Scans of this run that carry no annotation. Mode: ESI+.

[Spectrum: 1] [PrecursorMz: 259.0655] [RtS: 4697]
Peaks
113.118 ... 9 | 156.924 ... 7 | 171.172 ... 10 | 198.155 ... 11 | 199.159 ... 44 | 201.140 ... 23 | 213.131 ... 13 | 215.023 ... 36
217.084 ... 25 | 223.129 ... 17 | 224.116 ... 9 | 231.163 ... 29 | 241.064 ... 100 | 242.218 ... 22
END

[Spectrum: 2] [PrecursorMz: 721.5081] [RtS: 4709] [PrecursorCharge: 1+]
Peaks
184.055 ... 100 | 185.004 ... 19 | 594.710 ... 9 | 595.357 ... 9 | 603.542 ... 9 | 650.786 ... 8 | 661.363 ... 41 | 663.201 ... 20
665.499 ... 8 | 677.339 ... 11 | 680.476 ... 11 | 693.464 ... 11 | 703.315 ... 49 | 704.567 ... 18
END

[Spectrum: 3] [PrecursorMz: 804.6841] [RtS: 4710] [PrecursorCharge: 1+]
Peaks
184.010 ... 100 | 185.115 ... 5 | 463.520 ... 4 | 516.758 ... 3 | 521.855 ... 3 | 566.744 ... 3 | 591.447 ... 10 | 642.486 ... 4
663.502 ... 3 | 745.528 ... 5 | 783.407 ... 6 | 786.790 ... 23 | 787.664 ... 13
END

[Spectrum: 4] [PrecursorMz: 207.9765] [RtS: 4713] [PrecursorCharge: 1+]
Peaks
108.051 ... 9 | 125.169 ... 16 | 126.122 ... 100 | 137.127 ... 24 | 138.010 ... 10 | 163.196 ... 10 | 165.044 ... 26 | 165.935 ... 29
166.987 ... 32 | 172.141 ... 14 | 180.103 ... 37 | 189.199 ... 30 | 199.207 ... 24
END

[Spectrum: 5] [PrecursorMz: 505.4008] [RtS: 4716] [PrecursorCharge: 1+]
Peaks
179.036 ... 6 | 411.266 ... 5 | 445.136 ... 41 | 446.326 ... 11 | 447.214 ... 23 | 448.212 ... 11 | 452.295 ... 5 | 459.384 ... 9
461.276 ... 7 | 469.302 ... 13 | 470.401 ... 6 | 487.375 ... 100 | 488.406 ... 37 | 496.946 ... 21
END

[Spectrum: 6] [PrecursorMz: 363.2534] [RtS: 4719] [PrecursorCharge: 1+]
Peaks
149.000 ... 20 | 195.068 ... 11 | 247.109 ... 91 | 265.098 ... 25 | 302.929 ... 100 | 303.959 ... 18 | 304.962 ... 47 | 307.138 ... 16
319.356 ... 7 | 321.215 ... 12 | 335.066 ... 6 | 345.178 ... 71 | 346.228 ... 13 | 363.255 ... 56
END

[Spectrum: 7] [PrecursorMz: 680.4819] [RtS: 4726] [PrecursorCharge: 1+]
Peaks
404.238 ... 9 | 523.268 ... 9 | 595.103 ... 10 | 603.354 ... 10 | 617.411 ... 16 | 620.237 ... 47 | 622.199 ... 11 | 624.323 ... 40
636.289 ... 13 | 637.722 ... 8 | 645.676 ... 8 | 661.526 ... 12 | 662.544 ... 100 | 663.428 ... 86
END

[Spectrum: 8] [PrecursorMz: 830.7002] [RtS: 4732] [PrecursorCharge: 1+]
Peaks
184.009 ... 100 | 812.832 ... 6
END

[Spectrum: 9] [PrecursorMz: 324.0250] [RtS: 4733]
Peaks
263.997 ... 100 | 264.993 ... 43 | 265.956 ... 4 | 282.299 ... 7 | 305.240 ... 9 | 306.289 ... 13 | 306.969 ... 4
END

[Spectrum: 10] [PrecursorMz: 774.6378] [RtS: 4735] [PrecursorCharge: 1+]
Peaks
183.966 ... 100 | 184.875 ... 4 | 717.125 ... 5 | 731.624 ... 7 | 756.617 ... 10 | 757.569 ... 10
END

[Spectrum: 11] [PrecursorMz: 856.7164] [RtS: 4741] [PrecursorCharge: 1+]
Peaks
183.975 ... 100 | 838.408 ... 4 | 839.214 ... 4
END

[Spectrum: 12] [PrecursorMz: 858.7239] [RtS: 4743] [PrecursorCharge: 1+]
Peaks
183.991 ... 100 | 185.072 ... 25 | 186.074 ... 6 | 602.519 ... 4 | 673.505 ... 3 | 689.606 ... 3 | 744.786 ... 3 | 798.369 ... 10
800.390 ... 5 | 823.446 ... 3 | 840.393 ... 18 | 841.461 ... 28
END

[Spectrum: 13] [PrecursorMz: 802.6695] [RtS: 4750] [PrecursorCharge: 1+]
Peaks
183.990 ... 100 | 743.437 ... 4 | 784.829 ... 10 | 797.371 ... 3
END

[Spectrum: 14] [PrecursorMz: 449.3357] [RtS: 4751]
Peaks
142.137 ... 12 | 289.254 ... 14 | 290.270 ... 21 | 291.164 ... 20 | 309.182 ... 11 | 389.081 ... 60 | 390.309 ... 27 | 391.082 ... 56
405.247 ... 13 | 406.074 ... 11 | 407.155 ... 12 | 431.317 ... 100 | 432.278 ... 38 | 433.208 ... 10
END

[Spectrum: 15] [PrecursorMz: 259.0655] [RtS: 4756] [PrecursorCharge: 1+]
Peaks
135.119 ... 10 | 147.131 ... 22 | 156.930 ... 37 | 169.145 ... 17 | 173.181 ... 29 | 175.122 ... 32 | 184.149 ... 15 | 186.954 ... 13
199.152 ... 38 | 201.184 ... 32 | 216.198 ... 12 | 217.074 ... 41 | 227.207 ... 10 | 241.172 ... 100
END

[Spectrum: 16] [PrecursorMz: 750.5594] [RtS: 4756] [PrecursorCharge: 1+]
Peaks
184.073 ... 100 | 185.077 ... 20 | 186.078 ... 7 | 205.964 ... 3 | 207.968 ... 3 | 316.901 ... 3 | 387.291 ... 4 | 398.995 ... 12
399.998 ... 8 | 400.997 ... 21
END

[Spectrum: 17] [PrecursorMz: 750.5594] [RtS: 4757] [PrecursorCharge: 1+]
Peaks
184.045 ... 100 | 364.346 ... 33 | 387.419 ... 16 | 390.362 ... 30 | 687.273 ... 16 | 690.100 ... 50 | 691.002 ... 16 | 692.002 ... 80
692.993 ... 27 | 707.529 ... 21 | 731.834 ... 32 | 732.628 ... 93 | 733.639 ... 18 | 741.617 ... 27
END

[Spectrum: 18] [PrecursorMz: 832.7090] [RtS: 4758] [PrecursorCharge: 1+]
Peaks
184.077 ... 100 | 185.116 ... 22 | 186.112 ... 6 | 355.149 ... 21 | 503.370 ... 5 | 575.834 ... 8 | 577.201 ... 8 | 687.529 ... 5
796.232 ... 6 | 797.851 ... 5 | 800.654 ... 8 | 810.075 ... 6 | 814.624 ... 16 | 815.902 ... 6
END

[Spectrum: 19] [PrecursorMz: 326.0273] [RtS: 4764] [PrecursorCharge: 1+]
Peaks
265.002 ... 4 | 266.010 ... 100 | 266.990 ... 29 | 307.241 ... 5 | 308.270 ... 5 | 309.219 ... 3
END

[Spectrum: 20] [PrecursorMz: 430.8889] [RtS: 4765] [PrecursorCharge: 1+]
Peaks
208.894 ... 10 | 210.873 ... 5 | 318.900 ... 53 | 320.876 ... 100 | 413.184 ... 5
END

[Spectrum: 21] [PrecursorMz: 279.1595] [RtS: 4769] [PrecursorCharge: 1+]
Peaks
95.087 ... 7 | 134.965 ... 9 | 151.105 ... 6 | 161.182 ... 12 | 167.014 ... 62 | 175.202 ... 8 | 182.031 ... 9 | 195.170 ... 17
219.084 ... 15 | 222.193 ... 10 | 223.212 ... 22 | 237.293 ... 7 | 261.233 ... 100 | 270.133 ... 9
END

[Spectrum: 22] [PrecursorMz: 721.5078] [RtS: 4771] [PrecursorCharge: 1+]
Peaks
184.051 ... 100 | 483.540 ... 9 | 537.598 ... 10 | 591.687 ... 13 | 594.482 ... 11 | 595.480 ... 19 | 661.451 ... 40 | 662.464 ... 9
665.394 ... 15 | 677.458 ... 14 | 685.731 ... 11 | 690.541 ... 11 | 703.143 ... 60 | 704.045 ... 30
END

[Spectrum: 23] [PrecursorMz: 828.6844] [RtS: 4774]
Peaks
183.965 ... 100 | 560.605 ... 4 | 566.578 ... 3 | 572.768 ... 6 | 588.614 ... 7 | 768.927 ... 8 | 769.783 ... 15 | 810.220 ... 4
811.304 ... 16 | 811.942 ... 3
END

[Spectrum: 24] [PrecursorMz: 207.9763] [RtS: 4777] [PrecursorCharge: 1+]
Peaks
95.085 ... 7 | 97.109 ... 9 | 119.014 ... 21 | 165.137 ... 33 | 180.214 ... 17 | 189.186 ... 14 | 190.126 ... 100 | 191.098 ... 15
END

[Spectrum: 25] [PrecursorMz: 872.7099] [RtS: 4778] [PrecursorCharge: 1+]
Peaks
184.010 ... 100 | 464.395 ... 10 | 492.367 ... 13 | 575.622 ... 18 | 687.969 ... 12 | 769.685 ... 7 | 813.733 ... 17 | 828.509 ... 6
834.050 ... 6 | 836.493 ... 6 | 854.491 ... 51 | 855.604 ... 96 | 856.495 ... 11 | 863.508 ... 6
END

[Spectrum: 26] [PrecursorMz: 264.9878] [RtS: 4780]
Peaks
221.993 ... 7 | 222.977 ... 100 | 223.978 ... 52 | 224.979 ... 19 | 247.972 ... 4 | 264.987 ... 75
END

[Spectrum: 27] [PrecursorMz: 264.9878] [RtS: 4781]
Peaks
123.055 ... 11 | 181.028 ... 26 | 190.975 ... 8 | 204.165 ... 8 | 205.074 ... 19 | 207.077 ... 13 | 209.180 ... 16 | 219.163 ... 26
222.049 ... 8 | 229.238 ... 22 | 232.025 ... 8 | 237.188 ... 21 | 246.260 ... 26 | 247.232 ... 100
END

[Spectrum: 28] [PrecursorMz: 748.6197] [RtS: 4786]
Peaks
183.986 ... 100 | 185.050 ... 8 | 364.355 ... 10 | 465.354 ... 4 | 607.704 ... 5 | 688.183 ... 12 | 689.488 ... 6 | 690.466 ... 4
712.211 ... 4 | 713.521 ... 7 | 727.141 ... 3 | 730.038 ... 17 | 730.773 ... 18 | 731.531 ... 12
END

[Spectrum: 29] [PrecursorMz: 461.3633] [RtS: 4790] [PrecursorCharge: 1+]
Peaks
141.080 ... 17 | 289.122 ... 48 | 303.186 ... 19 | 307.204 ... 15 | 357.218 ... 13 | 400.981 ... 60 | 402.201 ... 19 | 403.225 ... 75
419.349 ... 17 | 425.256 ... 15 | 443.304 ... 100 | 444.249 ... 63 | 452.666 ... 18 | 459.203 ... 18
END

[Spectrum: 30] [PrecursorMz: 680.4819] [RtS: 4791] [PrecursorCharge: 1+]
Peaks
567.385 ... 11 | 580.586 ... 11 | 602.328 ... 11 | 603.573 ... 18 | 617.290 ... 14 | 620.499 ... 33 | 622.014 ... 25 | 623.178 ... 17
624.373 ... 51 | 635.124 ... 14 | 636.159 ... 10 | 661.855 ... 17 | 662.534 ... 100 | 663.472 ... 81
END

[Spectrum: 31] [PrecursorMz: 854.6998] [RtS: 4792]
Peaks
184.044 ... 54 | 504.478 ... 5 | 592.484 ... 5 | 649.741 ... 4 | 721.107 ... 6 | 793.511 ... 6 | 794.700 ... 23 | 795.762 ... 100
796.858 ... 9 | 818.322 ... 7 | 833.036 ... 5 | 836.548 ... 26 | 837.641 ... 41 | 845.816 ... 7
END

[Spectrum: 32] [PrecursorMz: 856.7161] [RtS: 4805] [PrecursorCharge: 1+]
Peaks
184.003 ... 100 | 592.574 ... 4 | 838.266 ... 6 | 839.025 ... 4 | 839.827 ... 4
END

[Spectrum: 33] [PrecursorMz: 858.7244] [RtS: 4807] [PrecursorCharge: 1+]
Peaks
183.993 ... 100 | 184.989 ... 13 | 186.113 ... 4 | 717.844 ... 3 | 797.757 ... 3 | 798.714 ... 10 | 799.978 ... 8 | 801.004 ... 5
812.917 ... 5 | 822.806 ... 4 | 826.984 ... 5 | 840.728 ... 23 | 841.674 ... 13 | 849.436 ... 5
END

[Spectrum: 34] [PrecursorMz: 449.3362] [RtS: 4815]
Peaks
291.217 ... 11 | 353.196 ... 11 | 388.470 ... 10 | 389.218 ... 41 | 390.111 ... 27 | 391.057 ... 38 | 405.219 ... 9 | 406.054 ... 15
407.206 ... 15 | 413.422 ... 11 | 431.324 ... 100 | 432.207 ... 23 | 433.313 ... 12 | 440.458 ... 16
END

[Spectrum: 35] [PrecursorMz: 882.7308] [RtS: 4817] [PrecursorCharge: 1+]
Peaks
184.059 ... 100 | 600.567 ... 11 | 626.549 ... 9 | 697.382 ... 8 | 797.693 ... 14 | 815.239 ... 9 | 822.670 ... 24 | 823.799 ... 33
824.795 ... 13 | 837.205 ... 9 | 847.570 ... 8 | 861.128 ... 9 | 864.411 ... 16 | 865.266 ... 21
END

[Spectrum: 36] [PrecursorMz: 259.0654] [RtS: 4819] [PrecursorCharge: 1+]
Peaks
111.092 ... 8 | 157.104 ... 13 | 185.223 ... 16 | 198.225 ... 13 | 200.115 ... 18 | 213.162 ... 16 | 216.185 ... 12 | 217.132 ... 23
217.849 ... 8 | 230.209 ... 8 | 231.270 ... 16 | 240.299 ... 37 | 241.109 ... 100 | 242.100 ... 19
END

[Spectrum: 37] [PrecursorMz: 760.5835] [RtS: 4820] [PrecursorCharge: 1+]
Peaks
183.976 ... 100 | 281.009 ... 5 | 283.059 ... 4 | 429.272 ... 4 | 430.222 ... 4 | 505.095 ... 7 | 547.433 ... 11 | 699.756 ... 4
700.670 ... 6 | 701.752 ... 5 | 702.745 ... 6 | 741.882 ... 5 | 742.790 ... 19 | 743.677 ... 14
END

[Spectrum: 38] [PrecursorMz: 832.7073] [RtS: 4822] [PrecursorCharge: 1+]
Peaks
184.034 ... 100 | 185.020 ... 28 | 186.129 ... 4 | 355.133 ... 12 | 494.179 ... 4 | 559.394 ... 4 | 744.763 ... 4 | 760.641 ... 5
772.882 ... 9 | 773.706 ... 5 | 774.422 ... 4 | 797.026 ... 4 | 814.587 ... 29 | 815.387 ... 15
END

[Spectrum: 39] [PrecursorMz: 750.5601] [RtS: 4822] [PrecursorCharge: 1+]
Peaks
95.086 ... 3 | 184.073 ... 100 | 185.077 ... 17 | 186.077 ... 7 | 316.904 ... 3 | 387.290 ... 7 | 398.995 ... 10 | 399.995 ... 9
400.997 ... 26
END

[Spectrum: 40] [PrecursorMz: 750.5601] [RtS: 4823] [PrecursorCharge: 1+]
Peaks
183.982 ... 94 | 184.936 ... 19 | 364.396 ... 15 | 387.385 ... 15 | 565.599 ... 11 | 638.787 ... 11 | 690.146 ... 31 | 691.931 ... 100
692.743 ... 29 | 707.453 ... 22 | 718.429 ... 23 | 732.082 ... 74 | 732.795 ... 44 | 733.485 ... 36
END

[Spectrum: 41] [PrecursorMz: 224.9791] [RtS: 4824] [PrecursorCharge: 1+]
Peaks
97.113 ... 13 | 151.132 ... 35 | 179.140 ... 21 | 193.152 ... 27 | 207.210 ... 100
END

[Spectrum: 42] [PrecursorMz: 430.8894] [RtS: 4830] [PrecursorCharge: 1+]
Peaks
208.930 ... 9 | 210.921 ... 4 | 318.917 ... 49 | 320.921 ... 100 | 413.321 ... 5
END

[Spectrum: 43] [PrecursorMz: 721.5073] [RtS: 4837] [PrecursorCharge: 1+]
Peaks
184.017 ... 100 | 342.212 ... 6 | 473.121 ... 6 | 594.586 ... 17 | 661.354 ... 27 | 662.187 ... 7 | 663.179 ... 20 | 685.290 ... 6
686.409 ... 10 | 702.667 ... 18 | 703.578 ... 51 | 704.714 ... 8 | 711.971 ... 22 | 712.948 ... 6
END

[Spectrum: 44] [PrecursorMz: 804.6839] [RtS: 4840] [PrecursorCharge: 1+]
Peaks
184.042 ... 100 | 185.056 ... 9 | 591.482 ... 14 | 660.063 ... 3 | 663.746 ... 7 | 667.415 ... 3 | 702.214 ... 4 | 716.663 ... 4
744.318 ... 4 | 745.457 ... 7 | 746.768 ... 6 | 758.710 ... 3 | 786.652 ... 18 | 787.701 ... 9
END

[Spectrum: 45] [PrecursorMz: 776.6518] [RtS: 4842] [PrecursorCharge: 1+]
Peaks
183.968 ... 100 | 482.356 ... 6 | 518.612 ... 4 | 520.518 ... 6 | 591.526 ... 10 | 612.120 ... 5 | 667.375 ... 6 | 692.564 ... 6
717.359 ... 8 | 736.906 ... 5 | 740.394 ... 6 | 748.145 ... 11 | 758.568 ... 18 | 759.541 ... 26
END

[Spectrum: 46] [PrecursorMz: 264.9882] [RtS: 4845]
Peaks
221.993 ... 8 | 222.977 ... 100 | 223.978 ... 52 | 224.979 ... 19 | 247.972 ... 5 | 264.987 ... 74
END

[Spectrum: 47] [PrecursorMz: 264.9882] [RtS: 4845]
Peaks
168.830 ... 9 | 177.130 ... 12 | 181.061 ... 15 | 193.208 ... 11 | 205.207 ... 12 | 208.064 ... 5 | 219.169 ... 17 | 221.988 ... 6
223.186 ... 21 | 229.186 ... 10 | 240.953 ... 8 | 246.267 ... 23 | 247.152 ... 100 | 248.957 ... 7
END

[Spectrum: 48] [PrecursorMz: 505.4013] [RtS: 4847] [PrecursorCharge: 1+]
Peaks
417.331 ... 10 | 419.702 ... 9 | 445.175 ... 30 | 446.064 ... 11 | 447.215 ... 31 | 459.265 ... 7 | 463.193 ... 12 | 469.267 ... 12
470.175 ... 7 | 478.197 ... 7 | 487.468 ... 100 | 488.400 ... 36 | 496.389 ... 10 | 497.137 ... 10
END

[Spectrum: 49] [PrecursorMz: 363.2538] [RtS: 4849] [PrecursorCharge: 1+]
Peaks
99.127 ... 19 | 148.970 ... 6 | 195.133 ... 9 | 246.980 ... 84 | 265.160 ... 18 | 302.968 ... 100 | 304.115 ... 15 | 305.062 ... 28
307.200 ... 7 | 317.065 ... 13 | 319.081 ... 6 | 327.225 ... 6 | 345.214 ... 62 | 346.117 ... 17
END

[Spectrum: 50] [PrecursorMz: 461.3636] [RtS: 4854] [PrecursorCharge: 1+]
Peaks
155.151 ... 5 | 289.156 ... 9 | 303.314 ... 11 | 307.103 ... 6 | 321.230 ... 6 | 401.194 ... 26 | 403.290 ... 21 | 404.350 ... 6
419.338 ... 5 | 425.287 ... 4 | 443.325 ... 38 | 444.251 ... 18 | 459.261 ... 4 | 461.357 ... 100
END

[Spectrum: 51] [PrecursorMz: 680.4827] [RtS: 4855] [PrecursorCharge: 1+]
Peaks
397.050 ... 14 | 403.253 ... 11 | 568.401 ... 15 | 582.392 ... 13 | 595.210 ... 20 | 603.573 ... 9 | 619.790 ... 36 | 620.591 ... 18
622.184 ... 28 | 624.410 ... 25 | 638.580 ... 11 | 662.469 ... 100 | 663.492 ... 98 | 671.613 ... 19
END

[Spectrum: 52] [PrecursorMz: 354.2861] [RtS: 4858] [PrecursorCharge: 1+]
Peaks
103.022 ... 100 | 164.139 ... 7 | 175.052 ... 90 | 175.847 ... 7 | 267.028 ... 16 | 270.248 ... 7 | 292.223 ... 11 | 294.116 ... 40
296.186 ... 11 | 308.199 ... 13 | 312.188 ... 10 | 318.221 ... 9 | 336.253 ... 80 | 337.269 ... 75
END

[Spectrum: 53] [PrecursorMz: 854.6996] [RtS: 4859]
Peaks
184.048 ... 48 | 599.432 ... 3 | 668.425 ... 4 | 748.178 ... 4 | 769.603 ... 7 | 794.486 ... 22 | 795.702 ... 100 | 796.757 ... 9
805.553 ... 4 | 818.627 ... 5 | 819.680 ... 6 | 836.955 ... 10 | 837.670 ... 47 | 845.804 ... 6
END

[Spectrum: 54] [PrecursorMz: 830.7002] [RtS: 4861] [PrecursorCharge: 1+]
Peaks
183.967 ... 100 | 812.581 ... 5
END

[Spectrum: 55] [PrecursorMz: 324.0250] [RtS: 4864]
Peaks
249.256 ... 3 | 250.231 ... 3 | 263.980 ... 100 | 264.942 ... 48 | 268.219 ... 4 | 305.229 ... 8 | 306.296 ... 12 | 307.217 ... 4
END

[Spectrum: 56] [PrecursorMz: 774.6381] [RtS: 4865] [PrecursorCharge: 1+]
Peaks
183.981 ... 100 | 422.034 ... 4 | 652.240 ... 3 | 694.640 ... 3 | 731.624 ... 7 | 744.990 ... 4 | 756.311 ... 5 | 757.075 ... 7
END

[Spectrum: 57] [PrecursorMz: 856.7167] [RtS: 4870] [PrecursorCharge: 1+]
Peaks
183.997 ... 100 | 797.645 ... 4 | 839.505 ... 4
END

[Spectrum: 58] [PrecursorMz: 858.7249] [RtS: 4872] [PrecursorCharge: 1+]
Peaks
184.002 ... 100 | 185.037 ... 12 | 186.075 ... 11 | 573.340 ... 6 | 676.116 ... 4 | 798.514 ... 8 | 799.684 ... 5 | 800.566 ... 10
801.175 ... 6 | 814.838 ... 6 | 822.163 ... 10 | 830.867 ... 4 | 840.654 ... 31 | 841.568 ... 23
END

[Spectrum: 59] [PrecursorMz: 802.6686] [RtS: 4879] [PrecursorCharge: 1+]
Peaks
184.027 ... 100 | 714.712 ... 4 | 717.585 ... 3 | 742.514 ... 3 | 743.674 ... 3 | 766.860 ... 4 | 784.623 ... 8 | 785.388 ... 7
END

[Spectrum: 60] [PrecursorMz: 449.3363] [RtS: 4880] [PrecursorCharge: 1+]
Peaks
141.183 ... 11 | 179.158 ... 12 | 291.201 ... 15 | 361.387 ... 11 | 388.959 ... 91 | 390.151 ... 34 | 391.152 ... 57 | 393.337 ... 11
406.150 ... 27 | 407.097 ... 15 | 413.263 ... 10 | 431.344 ... 100 | 432.187 ... 41 | 433.230 ... 13
END

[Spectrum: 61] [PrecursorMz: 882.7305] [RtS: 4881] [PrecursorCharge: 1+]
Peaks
184.007 ... 100 | 599.596 ... 6 | 626.557 ... 9 | 627.823 ... 7 | 688.101 ... 6 | 697.457 ... 6 | 797.533 ... 26 | 800.714 ... 9
822.599 ... 24 | 823.728 ... 50 | 824.825 ... 16 | 864.375 ... 21 | 865.469 ... 23 | 873.961 ... 6
END

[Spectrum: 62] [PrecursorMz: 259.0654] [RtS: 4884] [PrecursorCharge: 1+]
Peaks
90.091 ... 16 | 121.090 ... 14 | 159.124 ... 15 | 199.124 ... 54 | 200.146 ... 22 | 203.154 ... 26 | 213.206 ... 33 | 215.827 ... 18
217.088 ... 73 | 223.186 ... 26 | 230.290 ... 46 | 240.225 ... 43 | 241.250 ... 100 | 242.199 ... 58
END

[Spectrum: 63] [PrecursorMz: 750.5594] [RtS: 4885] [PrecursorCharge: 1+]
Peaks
184.073 ... 100 | 185.077 ... 20 | 186.078 ... 6 | 316.904 ... 3 | 361.271 ... 4 | 387.290 ... 5 | 398.993 ... 14 | 399.996 ... 10
400.996 ... 32
END

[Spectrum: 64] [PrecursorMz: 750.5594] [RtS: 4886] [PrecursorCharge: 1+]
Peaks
184.028 ... 56 | 185.060 ... 14 | 364.337 ... 17 | 390.230 ... 27 | 687.249 ... 14 | 690.345 ... 51 | 692.079 ... 100 | 693.133 ... 15
706.237 ... 18 | 707.373 ... 31 | 720.275 ... 21 | 731.901 ... 29 | 732.685 ... 81 | 733.567 ... 23
END

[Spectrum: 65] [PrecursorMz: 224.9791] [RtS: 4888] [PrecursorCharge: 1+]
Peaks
165.916 ... 29 | 167.092 ... 44 | 169.091 ... 100 | 182.041 ... 53 | 183.145 ... 17 | 206.191 ... 48 | 207.230 ... 93
END

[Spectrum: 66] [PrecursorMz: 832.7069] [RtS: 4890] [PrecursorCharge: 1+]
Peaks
183.966 ... 100 | 185.018 ... 18 | 281.177 ... 7 | 355.159 ... 11 | 648.648 ... 9 | 686.639 ... 6 | 749.554 ... 6 | 772.302 ... 17
773.779 ... 9 | 774.555 ... 6 | 801.675 ... 6 | 814.616 ... 31 | 815.589 ... 23 | 823.629 ... 11
END

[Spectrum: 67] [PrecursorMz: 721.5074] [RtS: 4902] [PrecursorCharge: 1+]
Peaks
184.100 ... 100 | 185.094 ... 7 | 311.303 ... 8 | 469.555 ... 7 | 636.360 ... 9 | 660.994 ... 14 | 661.679 ... 23 | 663.501 ... 17
673.447 ... 8 | 677.223 ... 12 | 678.732 ... 9 | 702.857 ... 21 | 703.629 ... 39 | 704.541 ... 12
END

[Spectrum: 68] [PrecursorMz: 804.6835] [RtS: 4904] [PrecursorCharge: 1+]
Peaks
183.979 ... 100 | 184.986 ... 4 | 326.203 ... 3 | 545.836 ... 3 | 591.541 ... 11 | 663.549 ... 5 | 744.739 ... 10 | 746.510 ... 4
776.517 ... 5 | 782.581 ... 3 | 786.674 ... 11 | 787.540 ... 14 | 795.269 ... 6 | 796.342 ... 3
END

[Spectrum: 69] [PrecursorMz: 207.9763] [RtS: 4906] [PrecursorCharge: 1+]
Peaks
97.094 ... 22 | 121.093 ... 27 | 124.107 ... 24 | 137.106 ... 57 | 147.946 ... 23 | 149.036 ... 23 | 150.077 ... 25 | 151.999 ... 25
164.044 ... 60 | 166.012 ... 75 | 175.970 ... 36 | 190.126 ... 100 | 191.063 ... 43 | 193.003 ... 100
END

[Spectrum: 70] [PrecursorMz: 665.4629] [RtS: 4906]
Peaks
133.086 ... 6 | 206.966 ... 5 | 277.216 ... 4 | 440.204 ... 4 | 495.270 ... 4 | 496.269 ... 45 | 497.272 ... 51 | 548.868 ... 6
551.340 ... 4 | 552.330 ... 44 | 553.334 ... 100 | 566.883 ... 4 | 608.391 ... 12 | 609.397 ... 56
END

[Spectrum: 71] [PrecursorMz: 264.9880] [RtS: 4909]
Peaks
221.993 ... 7 | 222.977 ... 100 | 223.978 ... 51 | 224.979 ... 18 | 247.972 ... 4 | 264.987 ... 74
END

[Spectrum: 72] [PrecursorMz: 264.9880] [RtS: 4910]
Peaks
95.036 ... 14 | 163.110 ... 14 | 169.026 ... 11 | 179.171 ... 13 | 181.069 ... 26 | 195.191 ... 12 | 204.953 ... 16 | 207.034 ... 15
209.142 ... 12 | 219.175 ... 25 | 221.083 ... 11 | 229.168 ... 11 | 247.298 ... 100 | 248.089 ... 13
END

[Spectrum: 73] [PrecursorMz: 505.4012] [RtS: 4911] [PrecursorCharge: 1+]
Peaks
283.134 ... 5 | 417.264 ... 8 | 428.377 ... 5 | 445.108 ... 33 | 446.022 ... 11 | 447.254 ... 23 | 461.685 ... 5 | 463.097 ... 7
469.432 ... 14 | 470.503 ... 6 | 475.917 ... 6 | 487.376 ... 100 | 488.344 ... 35 | 496.694 ... 20
END

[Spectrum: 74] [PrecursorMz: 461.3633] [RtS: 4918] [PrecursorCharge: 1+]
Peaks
141.129 ... 24 | 289.301 ... 44 | 303.240 ... 48 | 307.225 ... 30 | 321.209 ... 18 | 379.189 ... 17 | 401.203 ... 77 | 402.258 ... 25
403.311 ... 63 | 419.978 ... 17 | 442.760 ... 15 | 443.400 ... 100 | 444.400 ... 60 | 459.270 ... 15
END

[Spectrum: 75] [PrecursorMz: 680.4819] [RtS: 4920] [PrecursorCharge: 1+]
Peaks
480.458 ... 9 | 583.778 ... 11 | 584.509 ... 14 | 595.156 ... 17 | 617.447 ... 11 | 620.221 ... 29 | 622.264 ... 19 | 624.409 ... 39
639.019 ... 11 | 644.365 ... 12 | 662.313 ... 100 | 663.478 ... 96 | 668.170 ... 10 | 671.708 ... 14
END

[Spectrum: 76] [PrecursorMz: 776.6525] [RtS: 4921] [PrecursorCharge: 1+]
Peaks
184.025 ... 100 | 185.102 ... 6 | 390.364 ... 8 | 392.305 ... 4 | 591.379 ... 14 | 642.415 ... 4 | 650.517 ... 6 | 693.291 ... 6
716.632 ... 7 | 717.377 ... 4 | 740.723 ... 6 | 758.615 ... 41 | 759.735 ... 32 | 761.233 ... 5
END

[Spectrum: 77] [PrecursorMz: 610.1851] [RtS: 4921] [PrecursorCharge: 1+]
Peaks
149.045 ... 47 | 167.055 ... 10 | 221.084 ... 62 | 239.095 ... 25 | 255.230 ... 8 | 267.001 ... 9 | 281.051 ... 32 | 283.263 ... 49
285.009 ... 100 | 299.061 ... 44 | 344.977 ... 17 | 355.070 ... 93 | 400.983 ... 24 | 418.995 ... 18
END

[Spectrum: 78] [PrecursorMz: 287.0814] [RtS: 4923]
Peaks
105.045 ... 5 | 177.111 ... 100 | 178.032 ... 3 | 227.178 ... 8 | 241.211 ... 12 | 243.150 ... 4 | 245.178 ... 4 | 251.264 ... 5
255.128 ... 5 | 259.236 ... 8 | 269.171 ... 34 | 270.125 ... 7
END

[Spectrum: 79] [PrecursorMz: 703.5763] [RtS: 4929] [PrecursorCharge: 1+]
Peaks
183.953 ... 50 | 339.308 ... 7 | 365.385 ... 11 | 474.993 ... 7 | 503.413 ... 10 | 577.374 ... 13 | 643.304 ... 39 | 645.110 ... 20
657.261 ... 11 | 659.459 ... 7 | 673.394 ... 12 | 685.480 ... 100 | 686.564 ... 34 | 694.551 ... 29
END

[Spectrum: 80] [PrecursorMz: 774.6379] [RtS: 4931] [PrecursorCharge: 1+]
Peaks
184.028 ... 100 | 185.017 ... 5 | 686.498 ... 4 | 716.883 ... 4 | 730.514 ... 4 | 731.459 ... 9 | 740.533 ... 4 | 756.586 ... 12
757.618 ... 4
END

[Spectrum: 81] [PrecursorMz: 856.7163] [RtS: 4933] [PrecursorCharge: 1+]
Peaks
183.973 ... 100 | 838.919 ... 4 | 847.835 ... 3
END

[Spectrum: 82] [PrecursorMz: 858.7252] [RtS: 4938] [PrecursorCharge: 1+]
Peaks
183.991 ... 100 | 185.079 ... 16 | 575.899 ... 5 | 601.458 ... 7 | 741.619 ... 5 | 798.731 ... 11 | 800.569 ... 17 | 822.703 ... 5
824.153 ... 6 | 835.567 ... 4 | 840.531 ... 16 | 841.587 ... 40 | 842.513 ... 9 | 849.357 ... 4
END

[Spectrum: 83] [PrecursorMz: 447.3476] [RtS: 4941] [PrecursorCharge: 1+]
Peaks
99.104 ... 10 | 141.041 ... 69 | 149.001 ... 4 | 289.053 ... 100 | 307.125 ... 27 | 387.124 ... 5 | 429.156 ... 8
END

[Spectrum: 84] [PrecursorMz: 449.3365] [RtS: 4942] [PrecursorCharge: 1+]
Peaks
141.121 ... 8 | 142.178 ... 8 | 290.207 ... 18 | 291.156 ... 23 | 375.099 ... 8 | 389.125 ... 61 | 390.137 ... 16 | 391.089 ... 35
403.329 ... 8 | 407.163 ... 14 | 431.284 ... 100 | 432.226 ... 30 | 433.969 ... 8 | 440.245 ... 9
END

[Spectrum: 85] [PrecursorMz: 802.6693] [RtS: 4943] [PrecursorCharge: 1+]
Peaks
184.000 ... 100 | 546.466 ... 3 | 742.603 ... 6 | 767.487 ... 4 | 771.292 ... 4 | 784.587 ... 8 | 785.661 ... 4
END

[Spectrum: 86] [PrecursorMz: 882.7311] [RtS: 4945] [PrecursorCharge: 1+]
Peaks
184.045 ... 100 | 185.090 ... 10 | 616.651 ... 15 | 699.973 ... 12 | 797.816 ... 20 | 822.592 ... 34 | 823.798 ... 66 | 824.835 ... 11
838.222 ... 13 | 850.443 ... 12 | 864.560 ... 39 | 865.275 ... 24 | 866.138 ... 13 | 873.924 ... 11
END

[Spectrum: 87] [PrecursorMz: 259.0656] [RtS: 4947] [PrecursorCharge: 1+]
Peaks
117.082 ... 7 | 136.047 ... 7 | 173.139 ... 5 | 175.140 ... 7 | 197.184 ... 11 | 198.196 ... 8 | 199.053 ... 43 | 203.251 ... 7
217.019 ... 16 | 230.236 ... 13 | 231.201 ... 6 | 240.223 ... 13 | 241.222 ... 100 | 242.230 ... 34
END

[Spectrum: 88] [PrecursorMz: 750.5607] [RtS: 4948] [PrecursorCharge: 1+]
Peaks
184.073 ... 100 | 185.077 ... 21 | 186.077 ... 7 | 387.291 ... 6 | 398.995 ... 11 | 399.994 ... 10 | 400.997 ... 33 | 581.484 ... 3
END

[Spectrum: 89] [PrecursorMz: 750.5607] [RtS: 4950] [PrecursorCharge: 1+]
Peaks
184.001 ... 74 | 185.058 ... 21 | 387.243 ... 13 | 390.393 ... 21 | 551.503 ... 13 | 565.711 ... 16 | 590.453 ... 13 | 690.176 ... 41
691.415 ... 17 | 692.073 ... 100 | 693.143 ... 15 | 707.569 ... 19 | 732.425 ... 89 | 733.505 ... 51
END

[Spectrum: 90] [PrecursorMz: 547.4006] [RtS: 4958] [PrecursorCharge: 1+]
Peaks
133.086 ... 10 | 193.013 ... 15 | 263.018 ... 10 | 305.138 ... 100 | 467.216 ... 3
END

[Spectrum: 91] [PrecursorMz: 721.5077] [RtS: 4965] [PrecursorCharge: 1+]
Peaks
184.017 ... 100 | 557.644 ... 11 | 595.447 ... 12 | 636.220 ... 10 | 661.205 ... 58 | 662.666 ... 25 | 663.778 ... 12 | 678.651 ... 11
685.187 ... 13 | 691.807 ... 13 | 702.900 ... 34 | 703.622 ... 77 | 704.544 ... 13 | 712.193 ... 12
END

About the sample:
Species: Homo sapiens
Instrument: LTQ Orbitrap Velos
Treatment: mock infection
Method: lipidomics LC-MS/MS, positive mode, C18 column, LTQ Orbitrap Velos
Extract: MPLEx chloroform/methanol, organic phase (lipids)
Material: cultured lung cells, lipid extract
Time: 0 h
Strain: Calu-3
Project: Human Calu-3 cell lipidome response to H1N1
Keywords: omics, lipidomics, H7N9
Repository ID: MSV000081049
